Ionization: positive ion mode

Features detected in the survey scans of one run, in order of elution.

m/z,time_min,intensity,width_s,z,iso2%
484.368,13.38,5.8e1,4,-,-
154.972,13.38,3.8e1,13,-,-
440.349,13.39,5.6e1,14,-,-
149.024,13.42,3.8e1,13,-,-
526.410,13.43,5.8e1,8,-,-
454.368,13.44,4.4e1,7,-,-
658.497,13.44,4.0e1,7,-,-
528.396,13.45,5.6e1,10,-,-
112.518,13.45,4.6e1,31,-,-
512.393,13.45,3.7e1,8,-,-
790.572,13.45,3.5e1,10,-,-
186.979,13.46,5.6e1,7,-,-
335.272,13.46,4.3e1,11,-,-
482.383,13.48,3.8e1,3,-,-
454.374,13.51,4.5e1,6,1,-
410.349,13.52,4.5e1,3,-,-
614.466,13.54,6.0e1,14,-,-
526.422,13.54,5.0e1,10,-,-
424.362,13.54,4.8e1,7,-,-
396.335,13.54,3.9e1,7,1,-
410.345,13.55,5.0e1,3,-,-
438.374,13.56,4.9e1,10,-,-
102.129,13.56,3.5e1,65,-,-
570.442,13.56,4.9e1,10,-,-
158.004,13.56,4.7e1,23,-,-
512.403,13.56,4.3e1,4,-,-
702.516,13.57,5.8e1,10,-,-
396.327,13.59,3.5e1,8,-,-
572.432,13.61,3.8e1,5,-,-
140.997,13.62,5.6e1,18,-,-
149.954,13.62,3.6e1,18,-,-
335.276,13.62,3.6e1,6,-,-
834.594,13.63,5.2e1,11,-,-
482.402,13.64,6.1e1,6,-,-
158.002,13.65,4.6e1,7,-,-
791.580,13.65,3.6e1,8,-,-
165.987,13.66,3.8e1,45,-,-
424.360,13.67,5.0e1,6,-,-
528.398,13.68,5.2e1,7,-,-
440.355,13.70,6.3e1,11,-,-
747.542,13.70,4.3e1,7,-,-
243.885,13.70,3.7e1,10,-,-
614.470,13.71,7.1e1,8,-,-
141.977,13.72,8.5e1,5,-,-
528.406,13.72,5.4e1,5,-,-
158.967,13.72,5.3e1,11,-,-
512.398,13.72,4.8e1,10,-,-
149.026,13.72,3.5e1,7,-,-
703.525,13.72,3.9e1,3,-,-
335.274,13.73,3.8e1,16,-,-
149.956,13.73,3.6e1,6,-,-
102.129,13.74,3.7e1,28,-,-
834.584,13.75,5.1e1,16,-,-
186.979,13.77,6.5e1,14,-,-
790.565,13.78,7.8e1,21,-,-
454.366,13.78,5.5e1,8,-,-
703.511,13.78,4.4e1,5,-,-
498.388,13.78,3.7e1,7,-,-
366.313,13.79,4.4e1,6,-,-
423.324,13.79,3.5e1,6,-,-
184.987,13.80,1.3e2,29,1,-
396.331,13.80,4.8e1,12,-,-
408.359,13.80,3.7e1,5,-,-
484.380,13.81,6.9e1,7,-,-
141.984,13.82,6.2e1,26,-,-
243.882,13.82,3.9e1,6,-,-
614.471,13.83,1.0e2,5,1,-
702.522,13.83,9.9e1,8,1,-
182.965,13.83,8.9e1,37,-,-
149.955,13.83,4.3e1,38,-,-
512.405,13.84,5.2e1,4,-,-
791.568,13.84,3.9e1,11,-,-
572.437,13.84,3.9e1,5,-,-
410.346,13.85,5.1e1,15,-,-
572.430,13.85,4.7e1,10,-,-
182.962,13.86,8.8e1,10,-,-
834.593,13.88,5.0e1,19,-,-
556.425,13.88,4.9e1,37,-,-
440.352,13.89,6.7e1,11,-,-
790.569,13.89,1.0e2,12,-,-
703.515,13.90,5.5e1,6,1,-
366.320,13.90,4.6e1,10,-,-
410.349,13.91,5.3e1,9,-,-
438.374,13.92,7.2e1,5,-,-
424.367,13.92,6.2e1,6,-,-
615.469,13.93,5.7e1,7,-,-
572.440,13.93,5.5e1,8,-,-
791.561,13.94,4.4e1,7,-,-
791.577,13.94,4.3e1,9,-,-
452.393,13.95,5.7e1,9,-,-
512.405,13.96,5.7e1,10,-,-
527.423,13.96,4.2e1,7,-,-
528.401,13.97,6.8e1,17,-,-
498.391,13.97,4.5e1,6,-,-
746.543,13.98,1.1e2,20,1,18
468.378,13.98,5.6e1,24,-,-
284.912,13.98,3.6e1,16,-,-
487.354,13.98,3.4e1,4,-,-
141.986,13.99,6.7e1,13,-,-
184.988,14.00,1.3e2,4,-,-
760.555,14.00,3.8e1,11,-,-
702.515,14.00,1.2e2,13,1,-
186.976,14.00,6.0e1,4,-,-
408.356,14.00,4.4e1,12,-,-
790.574,14.01,7.4e1,7,-,-
452.399,14.02,6.2e1,4,-,-
616.447,14.04,3.7e1,4,-,-
628.482,14.05,3.6e1,12,-,-
572.431,14.06,5.4e1,3,-,-
528.404,14.08,7.1e1,2,-,-
165.988,14.08,4.0e1,26,-,-
110.019,14.08,3.8e1,22,-,-
142.992,14.08,3.5e1,17,-,-
498.404,14.09,4.0e1,4,-,-
223.989,14.10,7.3e1,17,-,-
615.469,14.10,6.2e1,15,-,-
512.396,14.10,3.5e1,3,-,-
584.462,14.11,3.6e1,19,-,-
143.962,14.11,8.7e1,66,-,-
527.417,14.11,4.8e1,5,-,-
619.437,14.11,3.6e1,9,-,-
804.585,14.11,3.5e1,13,-,-
658.492,14.12,1.3e2,27,-,-
464.413,14.12,4.4e1,5,-,-
396.331,14.13,4.4e1,11,-,-
540.440,14.13,4.1e1,6,-,-
586.456,14.13,3.5e1,5,-,-
834.579,14.14,4.5e1,8,-,-
377.316,14.14,3.9e1,4,-,-
443.326,14.14,3.7e1,8,-,-
496.407,14.15,5.6e1,6,-,-
141.989,14.16,5.8e1,4,-,-
584.456,14.16,4.1e1,7,-,-
141.960,14.16,3.7e1,22,-,-
571.452,14.16,5.6e1,37,-,-
527.426,14.16,4.7e1,17,-,-
659.496,14.17,6.6e1,38,-,-
465.385,14.18,4.7e1,6,-,-
356.388,14.18,4.6e1,7,-,-
186.980,14.19,6.7e1,6,-,-
790.569,14.19,6.4e1,10,-,-
243.885,14.19,4.9e1,9,-,-
628.496,14.19,3.7e1,5,-,-
678.239,14.19,3.7e1,8,-,-
141.985,14.20,6.3e1,11,-,-
356.383,14.20,5.8e1,7,-,-
658.491,14.21,1.2e2,18,-,-
615.460,14.21,6.0e1,5,-,-
572.437,14.21,5.2e1,11,-,-
335.272,14.21,4.6e1,7,-,-
462.398,14.21,3.7e1,19,-,-
716.524,14.21,3.6e1,5,-,-
223.989,14.22,8.2e1,13,-,-
512.398,14.22,4.7e1,5,-,-
498.393,14.22,4.3e1,15,1,-
556.432,14.22,4.2e1,19,-,-
483.409,14.22,3.9e1,5,-,-
526.420,14.23,1.3e2,52,-,-
424.362,14.23,5.7e1,4,-,-
450.400,14.23,3.9e1,6,-,-
422.363,14.23,3.7e1,11,-,-
540.431,14.24,6.2e1,12,-,-
452.400,14.25,1.0e2,15,-,-
424.370,14.25,7.5e1,10,-,-
443.331,14.25,5.6e1,7,-,-
600.450,14.25,3.7e1,5,-,-
487.354,14.26,4.5e1,5,-,-
453.396,14.26,4.1e1,9,-,-
438.381,14.27,9.6e1,34,-,-
661.210,14.27,8.9e1,19,-,-
284.907,14.27,4.2e1,6,-,-
439.391,14.27,3.7e1,13,-,-
528.407,14.28,7.7e1,12,-,-
408.357,14.28,6.4e1,19,-,-
584.455,14.28,3.6e1,9,-,-
158.964,14.29,3.8e1,10,-,-
482.396,14.30,1.0e2,29,-,-
615.466,14.31,5.3e1,3,-,-
540.422,14.31,3.7e1,4,-,-
410.347,14.32,6.7e1,18,-,-
571.443,14.33,5.0e1,6,-,-
377.317,14.33,3.7e1,9,-,-
628.474,14.34,4.0e1,3,-,-
658.499,14.35,9.1e1,6,-,-
335.275,14.36,3.8e1,5,-,-
379.303,14.36,3.6e1,3,-,-
141.981,14.37,8.1e1,4,-,-
377.325,14.38,3.7e1,3,-,-
702.519,14.40,7.9e1,33,-,-
487.349,14.40,5.4e1,8,-,-
540.430,14.40,4.0e1,6,-,-
421.345,14.41,4.2e1,24,-,-
616.458,14.41,4.2e1,14,-,-
672.500,14.41,3.8e1,3,-,-
512.407,14.42,5.3e1,11,-,-
790.561,14.42,4.4e1,9,-,-
570.446,14.43,1.4e2,24,-,-
396.332,14.43,4.5e1,4,-,-
335.280,14.43,3.8e1,7,-,-
482.399,14.43,1.1e2,13,-,-
284.913,14.43,5.3e1,14,-,-
141.986,14.44,6.5e1,6,-,-
439.384,14.44,3.9e1,5,-,-
440.352,14.45,6.5e1,7,-,-
478.434,14.45,5.2e1,10,-,-
423.348,14.46,3.7e1,4,-,-
149.026,14.46,3.6e1,13,-,-
424.366,14.47,6.1e1,15,-,-
508.461,14.47,3.9e1,6,-,-
142.992,14.47,3.8e1,14,-,-
186.983,14.48,7.9e1,5,-,-
483.411,14.48,4.3e1,4,-,-
790.573,14.48,3.9e1,6,-,-
484.379,14.49,8.5e1,14,-,-
746.540,14.49,5.7e1,38,-,-
366.314,14.49,4.8e1,19,-,-
529.408,14.49,4.4e1,7,-,-
408.362,14.49,5.4e1,6,-,-
540.433,14.49,4.2e1,4,-,-
468.454,14.49,4.0e1,4,-,-
408.355,14.50,5.9e1,8,-,-
506.452,14.50,4.3e1,5,-,-
422.360,14.50,4.2e1,10,-,-
149.955,14.50,4.1e1,8,-,-
760.546,14.50,3.6e1,4,-,-
467.434,14.50,3.5e1,4,-,-
716.529,14.52,3.7e1,9,-,-
638.249,14.53,5.0e1,4,-,-
492.445,14.53,4.8e1,12,-,-
452.403,14.54,1.1e2,24,-,-
141.983,14.54,7.0e1,4,-,-
424.361,14.54,6.3e1,11,-,-
572.438,14.54,6.1e1,13,-,-
243.885,14.54,6.5e1,15,-,-
284.908,14.54,5.3e1,3,-,-
396.325,14.54,4.4e1,6,-,-
145.957,14.54,4.2e1,28,-,-
438.379,14.55,9.7e1,16,-,-
186.979,14.55,8.1e1,10,-,-
335.274,14.56,5.2e1,21,-,-
556.436,14.56,5.1e1,11,-,-
479.433,14.56,3.8e1,9,-,-
465.399,14.59,4.8e1,4,-,-
534.488,14.59,3.8e1,8,-,-
284.912,14.60,5.5e1,7,-,-
450.399,14.60,5.2e1,18,-,-
562.514,14.60,3.6e1,4,-,-
520.476,14.60,4.6e1,6,-,-
443.328,14.60,4.1e1,20,-,-
548.506,14.60,3.7e1,3,-,-
440.415,14.61,4.7e1,11,-,-
564.540,14.61,4.1e1,6,-,-
165.990,14.61,3.5e1,24,-,-
636.246,14.62,5.4e1,15,-,-
508.479,14.62,4.2e1,5,-,-
379.301,14.62,3.7e1,12,-,-
564.528,14.63,4.2e1,9,-,-
672.506,14.63,3.5e1,6,-,-
440.360,14.64,7.8e1,4,-,-
243.882,14.64,6.9e1,5,-,-
464.419,14.64,6.8e1,5,-,-
141.986,14.64,6.8e1,7,-,-
540.428,14.64,4.5e1,4,-,-
578.549,14.64,3.9e1,5,-,-
487.361,14.64,3.7e1,7,-,-
562.526,14.64,3.6e1,4,-,-
484.372,14.65,9.2e1,8,-,-
424.368,14.65,6.0e1,3,-,-
616.450,14.65,4.2e1,5,-,-
423.346,14.65,4.1e1,5,-,-
505.437,14.65,3.7e1,7,-,-
484.380,14.66,9.0e1,11,-,-
478.426,14.66,7.8e1,20,-,-
498.391,14.66,6.0e1,21,-,-
615.460,14.66,4.8e1,4,-,-
453.413,14.66,4.5e1,15,-,-
530.453,14.66,4.0e1,12,-,-
584.454,14.67,5.7e1,5,1,-
467.432,14.67,5.4e1,5,-,-
380.331,14.68,3.9e1,5,-,-
592.559,14.68,3.6e1,7,-,-
141.983,14.69,7.8e1,4,-,-
638.269,14.69,7.4e1,4,-,-
470.460,14.69,4.3e1,3,-,-
479.424,14.69,4.2e1,7,-,-
594.564,14.69,4.1e1,9,-,-
165.989,14.69,3.5e1,18,-,-
570.441,14.70,1.2e2,11,-,-
438.385,14.70,9.0e1,5,-,-
542.420,14.70,6.2e1,15,1,-
366.315,14.70,5.4e1,12,-,-
245.881,14.70,4.4e1,18,-,-
401.284,14.70,4.2e1,16,-,-
493.453,14.70,3.7e1,5,-,-
478.433,14.71,8.2e1,17,-,-
490.427,14.71,6.7e1,22,-,-
476.408,14.71,5.2e1,8,-,-
628.494,14.71,5.2e1,5,-,-
532.478,14.71,4.0e1,5,-,-
540.437,14.71,5.1e1,5,-,-
522.486,14.72,4.2e1,16,-,-
576.526,14.72,3.7e1,9,-,-
491.431,14.72,3.5e1,6,-,-
556.431,14.73,6.0e1,8,-,-
616.437,14.73,4.6e1,8,-,-
438.379,14.74,8.3e1,5,-,-
512.404,14.74,6.4e1,18,-,-
442.426,14.74,4.3e1,8,-,-
528.413,14.75,7.4e1,4,-,-
507.459,14.75,4.2e1,12,-,-
716.528,14.76,4.1e1,14,-,-
174.960,14.76,3.5e1,16,-,-
546.489,14.76,4.7e1,16,-,-
578.546,14.76,4.4e1,3,-,-
521.466,14.77,3.8e1,5,-,-
468.448,14.78,7.7e1,12,-,-
490.434,14.78,7.2e1,4,-,-
505.441,14.78,4.3e1,6,-,-
616.451,14.78,4.0e1,4,-,-
452.408,14.79,9.8e1,6,-,-
506.462,14.79,9.1e1,4,-,-
440.422,14.79,4.5e1,5,-,-
520.470,14.80,5.5e1,12,-,-
571.454,14.80,5.2e1,7,-,-
516.437,14.80,4.5e1,6,-,-
524.503,14.81,4.9e1,7,-,-
564.528,14.81,4.7e1,7,-,-
480.442,14.82,9.7e1,22,-,-
536.495,14.82,4.6e1,6,-,-
563.521,14.82,3.6e1,9,-,-
450.397,14.83,5.0e1,6,-,-
440.349,14.84,7.3e1,15,-,-
493.445,14.84,4.9e1,10,-,-
519.462,14.84,4.4e1,7,-,-
394.341,14.84,4.3e1,14,-,-
616.432,14.84,4.1e1,5,-,-
445.309,14.85,4.4e1,4,-,-
588.523,14.85,3.8e1,3,-,-
424.365,14.86,8.2e1,7,1,-
464.412,14.86,7.4e1,31,-,-
576.536,14.86,5.5e1,9,-,-
516.443,14.86,5.2e1,4,-,-
632.596,14.86,4.1e1,3,-,-
521.474,14.86,3.8e1,5,-,-
685.267,14.86,3.8e1,5,-,-
526.417,14.87,9.2e1,4,-,-
445.323,14.87,6.2e1,9,-,-
481.444,14.87,5.2e1,14,-,-
505.434,14.87,3.9e1,6,-,-
466.425,14.87,1.2e2,45,-,-
580.563,14.87,4.9e1,14,-,-
658.493,14.88,9.7e1,28,-,-
536.505,14.88,6.8e1,6,-,-
442.426,14.88,4.4e1,8,-,-
506.457,14.89,9.2e1,8,-,-
574.506,14.89,5.2e1,6,-,-
590.547,14.89,5.1e1,13,-,-
491.432,14.89,4.4e1,4,-,-
585.490,14.89,3.6e1,7,-,-
498.385,14.90,6.8e1,8,-,-
493.440,14.90,6.1e1,9,-,-
502.419,14.90,4.8e1,3,-,-
270.277,14.91,1.3e2,16,1,-
366.314,14.91,6.8e1,9,-,-
620.590,14.91,4.9e1,12,-,-
541.423,14.91,4.2e1,7,-,-
149.955,14.91,4.0e1,17,-,-
547.482,14.91,3.7e1,4,-,-
542.427,14.92,6.6e1,13,-,-
615.473,14.92,5.1e1,15,-,-
616.447,14.92,4.3e1,3,-,-
503.426,14.92,4.1e1,13,-,-
555.434,14.92,3.5e1,5,-,-
424.360,14.93,7.1e1,4,-,-
540.438,14.93,6.8e1,8,-,-
380.325,14.93,5.1e1,5,-,-
514.420,14.93,4.3e1,5,-,-
510.482,14.93,7.3e1,4,-,-
465.401,14.93,5.7e1,10,-,-
469.437,14.93,5.7e1,6,-,-
516.435,14.93,5.0e1,5,-,-
558.485,14.93,4.8e1,11,-,-
686.503,14.93,3.6e1,9,-,-
572.434,14.94,7.9e1,7,-,-
507.464,14.94,5.8e1,4,-,-
608.248,14.94,5.8e1,12,-,-
456.447,14.94,5.6e1,20,-,-
450.403,14.94,5.4e1,4,-,-
115.968,14.94,5.2e1,5,-,-
602.541,14.94,5.1e1,12,-,-
445.311,14.94,5.1e1,4,-,-
523.488,14.94,4.6e1,13,-,-
527.429,14.94,4.6e1,10,-,-
500.410,14.94,4.6e1,4,-,-
563.510,14.94,3.5e1,5,-,-
478.432,14.95,1.0e2,11,-,-
440.351,14.95,8.6e1,5,-,-
588.532,14.95,4.7e1,5,-,-
141.961,14.95,3.8e1,3,-,-
335.278,14.96,6.3e1,6,-,-
